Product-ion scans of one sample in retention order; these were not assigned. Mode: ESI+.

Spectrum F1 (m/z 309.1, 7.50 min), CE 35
       m/e  Rel. Int.
     308.7       1000
     309.6        154

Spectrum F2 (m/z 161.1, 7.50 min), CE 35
       m/e  Rel. Int.
     160.6       1000

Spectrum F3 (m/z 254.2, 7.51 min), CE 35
       m/e  Rel. Int.
     253.8       1000

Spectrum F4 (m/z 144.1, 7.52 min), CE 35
       m/e  Rel. Int.
     143.6       1000

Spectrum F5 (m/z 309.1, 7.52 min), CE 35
       m/e  Rel. Int.
     308.7       1000
     309.6        125

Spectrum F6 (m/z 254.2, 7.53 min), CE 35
       m/e  Rel. Int.
     253.8       1000

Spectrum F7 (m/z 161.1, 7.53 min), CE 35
       m/e  Rel. Int.
     143.1       1000
     158.2        734

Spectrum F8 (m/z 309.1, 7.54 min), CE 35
       m/e  Rel. Int.
     308.7       1000
     309.6        128

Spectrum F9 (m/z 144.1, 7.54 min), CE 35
       m/e  Rel. Int.
     130.0       1000

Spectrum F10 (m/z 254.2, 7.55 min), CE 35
       m/e  Rel. Int.
     236.8       1000

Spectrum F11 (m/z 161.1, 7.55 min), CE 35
       m/e  Rel. Int.
     160.6       1000

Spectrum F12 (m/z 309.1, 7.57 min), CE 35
       m/e  Rel. Int.
     308.7       1000
     309.6        167

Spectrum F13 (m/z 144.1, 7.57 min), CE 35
       m/e  Rel. Int.
     143.7       1000

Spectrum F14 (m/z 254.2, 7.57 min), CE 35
       m/e  Rel. Int.
     253.7       1000

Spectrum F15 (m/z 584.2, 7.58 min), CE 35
       m/e  Rel. Int.
     242.5         84
     258.5         42
     294.6        703
     324.6        151
     403.5         88
     404.3       1000
     434.2        114
     455.7         83
     456.5        324
     566.1        114
     583.9         61

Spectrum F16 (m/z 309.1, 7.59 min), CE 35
       m/e  Rel. Int.
     308.7       1000

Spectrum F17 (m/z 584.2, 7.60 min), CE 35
       m/e  Rel. Int.
     242.4        106
     294.6        740
     324.6        155
     403.5        160
     404.3       1000
     433.7         59
     434.4         91
     455.9        103
     456.5        364
     566.1        116
     583.9         61

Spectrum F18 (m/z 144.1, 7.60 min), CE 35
       m/e  Rel. Int.
     143.6       1000

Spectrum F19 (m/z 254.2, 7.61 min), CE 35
       m/e  Rel. Int.
     253.8       1000

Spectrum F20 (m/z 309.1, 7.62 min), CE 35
       m/e  Rel. Int.
     308.7       1000

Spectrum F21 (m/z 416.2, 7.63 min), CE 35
       m/e  Rel. Int.
     253.8          8
     254.8          6
     415.8       1000

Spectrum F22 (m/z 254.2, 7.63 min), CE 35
       m/e  Rel. Int.
     253.7       1000

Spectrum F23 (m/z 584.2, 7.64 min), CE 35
       m/e  Rel. Int.
     224.6         54
     242.4         93
     294.6        765
     324.5        177
     403.3        166
     404.2       1000
     433.8         46
     434.5         78
     455.6         53
     456.4        400
     566.2        127
     583.9        124

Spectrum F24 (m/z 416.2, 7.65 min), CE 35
       m/e  Rel. Int.
     253.9       1000

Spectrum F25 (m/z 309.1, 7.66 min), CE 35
       m/e  Rel. Int.
     290.7       1000

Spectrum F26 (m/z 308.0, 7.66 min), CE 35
       m/e  Rel. Int.
     263.1        102
     279.2        197
     289.7       1000
     298.9         99
     300.0         68

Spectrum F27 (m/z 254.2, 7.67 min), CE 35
       m/e  Rel. Int.
     253.8       1000

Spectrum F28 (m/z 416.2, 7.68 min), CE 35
       m/e  Rel. Int.
     253.7       1000
     254.7        978

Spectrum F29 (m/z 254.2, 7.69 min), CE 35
       m/e  Rel. Int.
     253.8       1000

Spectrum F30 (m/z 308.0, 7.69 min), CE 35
       m/e  Rel. Int.
     233.9          1
     250.0          1
     262.7          1
     265.7          1
     272.1          1
     272.7          1
     289.7          4
     297.8          1
     303.7          1
     307.6       1000

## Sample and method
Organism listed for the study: Solanum lycopersicum
Instrument: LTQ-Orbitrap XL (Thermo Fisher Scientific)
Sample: organism: Solanum lycopersicum; dev stage: stage 1 fruit; ecotype: Micro-Tom; cultivar: Micro-Tom; tissue: fruit
Title: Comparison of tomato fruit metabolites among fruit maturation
